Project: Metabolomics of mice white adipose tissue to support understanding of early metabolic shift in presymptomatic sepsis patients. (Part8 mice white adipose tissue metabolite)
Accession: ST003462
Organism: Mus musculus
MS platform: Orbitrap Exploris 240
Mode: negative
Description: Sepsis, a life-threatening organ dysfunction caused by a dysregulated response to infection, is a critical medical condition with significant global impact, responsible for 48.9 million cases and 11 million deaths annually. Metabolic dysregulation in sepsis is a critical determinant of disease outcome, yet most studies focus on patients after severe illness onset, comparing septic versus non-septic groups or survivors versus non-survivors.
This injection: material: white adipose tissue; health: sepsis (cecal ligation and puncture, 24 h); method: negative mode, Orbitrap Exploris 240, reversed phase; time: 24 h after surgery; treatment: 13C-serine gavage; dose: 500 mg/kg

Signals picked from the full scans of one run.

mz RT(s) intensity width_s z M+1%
184.890 618 3.7e4 24 - -
450.843 618 3.3e4 4 - -
219.951 618 9.1e4 10 - -
166.994 618 3.6e4 33 - -
264.889 618 3.3e4 6 - -
181.908 618 3.2e4 7 - -
299.259 618 3.2e4 6 - -
433.872 618 3.0e4 4 - -
544.819 619 4.6e4 48 - -
176.949 619 3.8e4 10 - -
324.908 619 3.4e4 35 - -
606.735 619 3.1e4 7 - -
306.908 620 3.5e4 4 - -
538.826 620 3.4e4 11 - -
678.798 620 3.3e4 11 - -
289.895 620 5.6e4 109 - -
248.922 620 4.1e4 26 - -
365.884 620 3.8e4 6 - -
314.848 620 3.4e4 18 - -
406.862 621 4.1e4 55 - -
112.988 621 3.8e4 5 - -
147.935 621 3.2e4 3 - -
582.881 622 4.7e4 19 - -
164.896 622 3.8e4 5 - -
228.897 622 3.5e4 25 - -
157.863 622 3.1e4 3 - -
330.899 622 3.1e4 4 - -
404.954 622 3.1e4 10 - -
417.849 622 3.3e4 19 - -
256.921 622 3.3e4 10 - -
266.896 623 4.1e4 31 - -
452.923 623 3.6e4 19 - -
134.988 623 3.3e4 27 - -
126.905 623 3.1e4 4 - -
522.777 623 3.1e4 9 - -
219.951 623 8.1e4 5 - -
363.883 623 3.8e4 11 - -
606.787 623 3.6e4 17 - -
191.946 623 3.3e4 17 - -
466.796 623 3.1e4 19 - -
564.331 624 6.2e4 3 - -
171.886 624 5.4e4 99 - -
358.841 624 4.7e4 160 - -
557.870 624 3.1e4 5 - -
101.981 625 4.7e4 100 - -
594.838 625 3.8e4 13 - -
124.891 625 3.8e4 11 - -
189.940 625 3.1e4 12 - -
218.868 625 3.1e4 12 - -
392.894 625 3.0e4 5 - -
538.801 626 3.9e4 26 - -
102.934 627 8.2e4 11 - -
141.868 627 3.2e4 9 - -
530.792 627 3.8e4 31 - -
223.901 628 1.0e5 16 - -
384.874 629 3.3e4 11 - -
100.905 629 3.2e4 5 - -
191.860 629 6.2e4 214 - -
576.863 630 3.5e4 15 - -
285.853 630 3.3e4 11 - -
306.908 631 3.4e4 8 - -
538.826 631 3.4e4 5 - -
200.859 631 7.2e4 3 - -
147.947 631 4.2e4 14 - -
271.874 631 3.3e4 17 - -
189.940 631 3.3e4 13 - -
608.735 632 4.1e4 25 - -
162.933 632 4.1e4 16 - -
553.876 632 3.9e4 7 - -
679.705 632 3.5e4 13 - -
860.677 632 3.3e4 8 - -
321.872 632 3.3e4 32 - -
591.762 632 3.2e4 15 - -
630.764 632 3.2e4 7 - -
398.887 632 3.2e4 21 - -
451.808 633 4.1e4 20 - -
218.952 633 3.7e4 36 - -
690.750 634 3.9e4 14 - -
264.889 634 3.4e4 13 - -
208.977 635 3.5e4 6 - -
333.864 635 3.4e4 19 - -
535.807 635 3.2e4 5 - -
186.114 635 3.1e4 8 - -
556.720 635 4.0e4 58 - -
261.881 635 3.2e4 11 - -
117.000 635 3.1e4 3 - -
132.923 636 4.3e4 14 - -
464.164 636 3.3e4 13 - -
157.863 636 3.3e4 14 - -
192.890 636 3.0e4 22 - -
294.954 637 4.8e4 47 - -
173.876 637 4.0e4 19 - -
678.797 637 3.6e4 16 - -
477.778 637 3.2e4 7 - -
214.880 637 4.8e4 24 - -
517.779 637 4.0e4 73 - -
102.934 638 8.1e4 3 - -
362.941 638 6.1e4 141 - -
474.781 638 4.1e4 15 - -
288.937 638 3.8e4 54 - -
343.893 638 3.6e4 53 - -
449.110 638 3.2e4 3 - -
550.800 638 3.2e4 11 - -
426.104 639 9.6e4 5 - -
436.132 639 9.6e4 6 - -
171.879 639 5.3e4 75 - -
744.784 639 4.6e4 4 - -
104.929 639 3.5e4 15 - -
428.100 639 6.8e4 5 - -
669.749 639 4.3e4 66 - -
522.776 639 3.6e4 22 - -
260.902 639 3.5e4 9 - -
438.129 639 3.4e4 4 - -
530.792 640 4.3e4 14 - -
407.879 640 4.3e4 15 - -
256.867 640 3.9e4 16 - -
766.695 640 3.8e4 16 - -
539.825 640 3.3e4 37 - -
119.033 641 3.8e4 10 - -
124.891 641 3.5e4 11 - -
218.868 641 3.3e4 5 - -
209.919 641 6.0e4 18 - -
241.914 641 4.9e4 59 - -
158.939 641 4.7e4 53 - -
468.816 641 3.9e4 13 - -
174.951 641 3.7e4 126 - -
182.902 641 3.4e4 42 - -
223.901 642 1.2e5 22 - -
672.780 642 4.8e4 167 - -
515.823 642 4.6e4 74 - -
308.864 642 4.1e4 18 - -
123.911 642 3.2e4 12 - -
328.890 642 3.2e4 7 - -
147.947 642 3.1e4 6 - -
276.896 643 3.8e4 24 - -
186.934 643 3.2e4 24 - -
455.787 643 3.0e4 4 - -
513.311 643 1.3e5 5 - -
219.950 643 8.4e4 6 - -
102.934 643 8.2e4 5 - -
357.922 643 4.0e4 53 - -
446.833 643 3.1e4 3 - -
690.750 644 4.1e4 42 - -
402.851 644 3.7e4 22 - -
488.779 644 3.6e4 6 - -
748.724 644 3.6e4 8 - -
187.097 644 3.3e4 7 - -
624.707 645 4.9e4 116 - -
756.741 645 4.2e4 37 - -
204.897 645 4.0e4 28 - -
324.908 645 3.5e4 29 - -
203.074 645 3.2e4 11 - -
790.697 645 3.5e4 14 - -
474.193 646 4.7e4 121 - -
617.768 646 4.6e4 46 - -
320.834 646 3.9e4 38 - -
166.994 646 3.6e4 15 - -
525.771 646 3.3e4 8 - -
309.857 647 5.0e4 56 - -
403.849 647 3.5e4 51 - -
330.886 647 3.2e4 7 - -
159.887 647 4.1e4 70 - -
594.838 647 3.3e4 14 - -
450.842 647 3.3e4 11 - -
102.934 648 7.5e4 5 - -
477.778 648 3.1e4 6 - -
219.951 649 1.1e5 3 - -
321.211 649 8.3e4 5 - -
514.894 649 5.0e4 157 - -
793.691 649 4.0e4 36 - -
860.677 649 3.8e4 7 - -
538.801 649 3.8e4 14 - -
579.812 649 3.5e4 8 - -
306.908 649 3.5e4 9 - -
679.705 649 3.3e4 10 - -
256.921 649 3.2e4 12 - -
170.833 649 3.0e4 5 - -
365.884 650 3.4e4 18 - -
557.337 650 8.0e4 5 - -
223.951 650 3.6e4 34 - -
251.915 650 3.6e4 6 - -
219.950 651 9.1e4 6 - -
257.920 652 4.4e4 42 - -
294.880 652 4.1e4 31 - -
766.695 652 3.4e4 5 - -
119.033 652 3.1e4 10 - -
666.766 652 3.2e4 11 - -
673.742 653 4.2e4 74 - -
176.949 653 4.0e4 15 - -
327.906 653 3.8e4 39 - -
178.904 653 3.5e4 7 - -
147.947 654 3.5e4 12 - -
246.908 654 3.4e4 10 - -
248.922 654 3.3e4 39 - -
398.887 654 3.1e4 5 - -
309.174 654 3.1e4 13 - -
437.814 654 3.1e4 7 - -
117.000 654 3.6e4 17 - -
344.864 654 3.2e4 15 - -
608.735 654 3.2e4 5 - -
102.934 655 7.9e4 9 - -
407.879 655 3.6e4 19 - -
748.724 655 3.5e4 16 - -
324.846 655 3.5e4 9 - -
557.814 655 3.4e4 13 - -
134.988 655 3.3e4 9 - -
550.799 655 3.0e4 18 - -
175.942 656 5.8e4 18 - -
276.896 656 4.8e4 14 - -
266.896 656 3.8e4 30 - -
321.872 656 3.4e4 10 - -
455.787 656 3.2e4 7 - -
223.901 656 1.1e5 11 - -
285.853 656 3.2e4 5 - -
744.784 656 3.1e4 12 - -
601.363 657 5.8e4 5 - -
576.863 657 4.7e4 25 - -
105.017 657 3.4e4 9 - -
667.705 658 4.4e4 5 - -
790.696 658 3.0e4 4 - -
398.887 658 3.8e4 7 - -
679.705 658 3.1e4 4 - -
262.858 658 3.1e4 4 - -
535.807 659 3.5e4 22 - -
468.816 660 4.0e4 44 - -
452.923 660 3.8e4 52 - -
178.949 660 3.1e4 7 - -
219.950 660 1.2e5 13 - -
89.941 661 4.2e4 39 - -
464.164 661 3.6e4 21 - -
347.841 661 3.3e4 11 - -
285.853 662 4.0e4 5 - -
766.695 662 3.6e4 9 - -
271.874 662 3.6e4 12 - -
417.849 662 3.5e4 16 - -
251.915 662 3.2e4 7 - -
552.775 662 3.1e4 5 - -
378.845 662 3.0e4 10 - -
171.879 662 4.7e4 103 - -
319.890 662 3.3e4 27 - -
256.921 662 3.2e4 34 - -
186.934 663 3.3e4 8 - -
102.934 664 7.1e4 9 - -
616.768 664 3.8e4 4 - -
204.897 664 3.6e4 14 - -
598.779 664 3.4e4 18 - -
679.705 664 3.1e4 11 - -
566.347 665 6.8e4 4 - -
175.961 665 5.1e4 7 - -
538.826 665 4.2e4 10 - -
608.735 665 4.0e4 10 - -
214.926 665 3.6e4 11 - -
522.776 665 3.5e4 12 - -
121.905 666 7.7e4 5 - -
231.871 666 4.7e4 144 - -
305.871 666 3.9e4 28 - -
174.951 666 3.8e4 21 - -
535.807 666 3.7e4 7 - -
130.984 666 3.7e4 24 - -
550.800 666 3.2e4 5 - -
165.844 667 4.5e4 80 - -
308.864 667 4.1e4 15 - -
414.851 667 3.8e4 22 - -
365.884 668 3.5e4 19 - -
178.904 668 4.2e4 53 - -
541.824 668 3.9e4 51 - -
539.825 668 3.8e4 24 - -
218.952 668 3.7e4 9 - -
136.906 668 3.6e4 32 - -
357.922 669 3.5e4 5 - -
216.870 669 3.3e4 28 - -
251.915 669 3.3e4 9 - -
579.813 669 3.2e4 8 - -
860.678 669 3.1e4 22 - -
223.951 669 3.1e4 14 - -
276.896 670 4.0e4 11 - -
394.817 670 3.8e4 41 - -
582.881 670 3.5e4 20 - -
117.000 670 3.3e4 26 - -
147.935 670 3.1e4 12 - -
333.864 670 3.5e4 20 - -
146.884 670 3.2e4 21 - -
678.798 671 3.3e4 7 - -
158.893 671 3.2e4 8 - -
223.901 672 1.3e5 13 - -
219.951 672 1.0e5 15 - -
212.921 672 6.3e4 34 - -
147.947 672 5.1e4 24 - -
171.947 672 4.0e4 9 - -
302.874 672 3.9e4 41 - -
244.884 672 3.8e4 11 - -
83.931 672 3.6e4 16 - -
180.919 672 4.0e4 9 - -
418.846 672 3.2e4 11 - -
102.933 673 8.1e4 5 - -
372.901 673 4.4e4 39 - -
517.779 673 4.1e4 45 - -
451.808 673 3.3e4 33 - -
330.899 673 3.3e4 41 - -
141.868 674 3.4e4 11 - -
426.829 675 3.8e4 87 - -
271.874 675 3.7e4 26 - -
591.762 675 3.3e4 4 - -
285.853 675 4.1e4 15 - -
189.889 675 3.3e4 11 - -
507.876 676 3.6e4 30 - -
756.741 677 4.0e4 20 - -
191.946 677 3.6e4 24 - -
123.911 677 3.5e4 57 - -
223.901 677 1.0e5 7 - -
530.792 677 4.0e4 7 - -
598.779 677 3.0e4 7 - -
219.951 679 1.1e5 9 - -
173.876 679 3.1e4 8 - -
248.922 679 3.0e4 7 - -
538.801 679 3.2e4 7 - -
102.933 680 6.6e4 3 - -
274.960 680 4.3e4 143 - -
617.767 680 4.1e4 26 - -
348.839 680 3.7e4 43 - -
221.842 680 3.2e4 41 - -
624.755 681 4.7e4 70 - -
241.914 681 4.1e4 13 - -
579.812 681 4.0e4 12 - -
223.901 681 1.2e5 7 - -
200.859 681 1.0e5 3 - -
145.923 681 8.4e4 10 - -
174.926 681 5.4e4 70 - -
124.891 681 5.1e4 37 - -
127.942 681 4.5e4 60 - -
342.854 681 4.5e4 137 - -
228.897 681 4.4e4 8 - -
515.823 681 4.0e4 8 - -
114.949 681 3.6e4 5 - -
131.944 681 3.2e4 11 - -
333.864 681 3.2e4 7 - -
159.008 681 3.2e4 24 - -
201.867 681 3.1e4 7 - -
451.808 682 3.7e4 9 - -
594.838 682 3.2e4 20 - -
251.915 682 3.2e4 4 - -
337.876 682 3.1e4 8 - -
176.949 683 3.9e4 24 - -
535.807 683 3.8e4 28 - -
679.705 683 3.2e4 9 - -
266.896 684 4.8e4 33 - -
496.790 684 4.7e4 27 - -
321.872 684 3.5e4 30 - -
256.868 685 3.6e4 41 - -
100.953 685 3.4e4 37 - -
162.934 686 3.6e4 20 - -
437.814 687 3.3e4 10 - -
222.901 687 5.9e4 41 - -
308.864 687 4.5e4 52 - -
214.926 687 3.7e4 19 - -
218.952 687 3.6e4 19 - -
748.724 687 3.6e4 23 - -
218.868 687 3.4e4 6 - -
290.890 687 3.1e4 8 - -
262.858 687 3.1e4 6 - -
219.951 688 1.2e5 10 - -
293.179 688 4.1e4 8 - -
154.974 688 3.3e4 8 - -
171.947 688 3.1e4 11 - -
327.906 688 3.0e4 7 - -
406.862 689 4.1e4 68 - -
544.818 689 4.0e4 49 - -
398.886 689 3.8e4 9 - -
146.884 689 3.4e4 24 - -
208.977 689 3.1e4 15 - -
489.825 689 5.5e4 76 - -
355.849 689 4.7e4 78 - -
297.925 689 4.1e4 72 - -
178.961 689 3.4e4 6 - -
209.929 689 3.0e4 14 - -
294.880 690 4.4e4 37 - -
417.849 690 4.0e4 51 - -
130.984 690 3.7e4 20 - -
608.735 690 3.1e4 5 - -
102.934 691 8.8e4 5 - -
365.884 691 3.2e4 7 - -
131.944 691 3.3e4 3 - -
241.914 693 3.7e4 5 - -
414.851 693 3.2e4 6 - -
418.846 693 3.1e4 5 - -
157.863 693 3.1e4 4 - -
174.952 693 3.2e4 6 - -
192.890 693 3.2e4 7 - -
290.890 694 4.2e4 10 - -
133.904 694 3.7e4 154 - -
333.865 694 3.6e4 9 - -
141.936 694 3.3e4 20 - -
159.008 694 3.2e4 5 - -
678.797 695 3.5e4 6 - -
519.778 695 4.5e4 147 - -
347.841 696 3.6e4 6 - -
507.876 696 3.2e4 7 - -
793.691 696 4.3e4 38 - -
394.817 696 3.5e4 22 - -
538.801 696 3.4e4 17 - -
